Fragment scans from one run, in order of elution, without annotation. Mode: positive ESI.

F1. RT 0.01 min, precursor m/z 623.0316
large [20-100%]:
623.0322,540.0057,477.9906,558.0175,475.9931,455.9881,393.9711
small [0-20%]:
413.9759,415.9690,331.9559,541.0089,351.9619,289.9438,457.9788,333.9529,478.9853,291.9397,559.0178,353.9523,395.9654,290.9286,287.9473,269.9377,267.9414,329.9547,245.9358,414.9727,309.9493,274.9283,411.9799,373.9642,349.9664,602.0280

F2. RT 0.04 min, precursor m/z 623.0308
large [20-100%]:
540.0065,623.0311,477.9888,558.0177,393.9698,475.9935,455.9860
small [0-20%]:
413.9755,415.9679,331.9531,541.0085,351.9583,289.9419,457.9764,373.9657,539.8822,333.9538,353.9527,287.9483,269.9371,290.9230,478.9770,352.9464,329.9555,395.9703,559.0153,125.9912,311.9473,291.9377,309.9541,371.9667,245.9380,349.9577,391.9763

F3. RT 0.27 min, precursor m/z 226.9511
large [20-100%]:
184.0730,125.0005
small [0-20%]:
104.1104,98.9851,190.9609,154.9405,217.9759

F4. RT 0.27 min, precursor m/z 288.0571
large [20-100%]:
160.9980,220.0683
small [0-20%]:
179.0009,221.0702,204.9946,140.0615,198.9789,177.0073,219.0036,113.0040

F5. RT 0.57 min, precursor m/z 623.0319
large [20-100%]:
540.0057,623.0311,477.9894,558.0132,393.9695
small [0-20%]:
475.9878,455.9843,415.9707,331.9550,413.9704,541.0091,351.9601,289.9409,478.9844,457.9786,395.9695,329.9561,353.9570,290.9288,309.9507,391.9731,269.9340,291.9437,287.9414,247.9341,290.0099,477.8979,333.9453,416.9579,373.9662

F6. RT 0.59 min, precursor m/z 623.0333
large [20-100%]:
540.0074,623.0315,477.9904,558.0187,393.9700,475.9905
small [0-20%]:
455.9865,331.9503,413.9752,415.9704,541.0073,351.9587,289.9449,478.9916,290.9275,391.9765,395.9657,416.9512,269.9374,559.0160,291.9335,373.9601,456.9956,457.9748,333.9512,292.9257,287.9456,309.9529,274.9371,354.9257,248.9831,311.9503

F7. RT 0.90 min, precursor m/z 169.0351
large [20-100%]:
169.0353
small [0-20%]:
151.0209,151.0018,138.9711,98.0655,136.0197,152.9588,140.0186,163.0343

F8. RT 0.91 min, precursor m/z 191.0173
large [20-100%]:
169.0339,151.0219
small [0-20%]:
170.0372,186.9776,114.9517,186.9986,166.0501,172.9662,170.9855,105.0219,107.0882

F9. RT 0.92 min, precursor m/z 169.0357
large [20-100%]:
169.0348
small [0-20%]:
151.0246,152.0229,133.0107,134.9971,115.0075,103.0582,100.9935,154.9506,115.9786,110.0625

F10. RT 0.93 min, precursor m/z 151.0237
large [20-100%]:
133.0121,151.0263,109.0300,96.9946,107.0784

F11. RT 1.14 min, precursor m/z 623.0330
large [20-100%]:
540.0065,623.0325,477.9902,558.0159,475.9927,393.9693,455.9853
small [0-20%]:
415.9722,413.9759,331.9512,541.0074,351.9568,289.9462,457.9803,353.9581,333.9503,395.9679,373.9594,269.9338,125.9916,291.9350,290.9289,287.9507,371.9703,391.9708,478.9883,414.9577,245.9381,352.9452,329.9570

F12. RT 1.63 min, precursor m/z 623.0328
large [20-100%]:
540.0048,623.0319,477.9890,558.0170,393.9722,475.9922,455.9871
small [0-20%]:
415.9698,413.9753,331.9527,351.9571,541.0136,457.9826,289.9413,269.9390,353.9541,291.9384,559.0193,329.9575,478.9925,287.9454,274.9279,373.9650,204.9735,391.9765,290.9318,352.9411,333.9510,411.9834,395.9660,292.9200,309.9506

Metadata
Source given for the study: animalia
Instrument: maXis
Preparation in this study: Bile extracts, positive mode LC-MS/MS on a Bruker maXis instrument.
This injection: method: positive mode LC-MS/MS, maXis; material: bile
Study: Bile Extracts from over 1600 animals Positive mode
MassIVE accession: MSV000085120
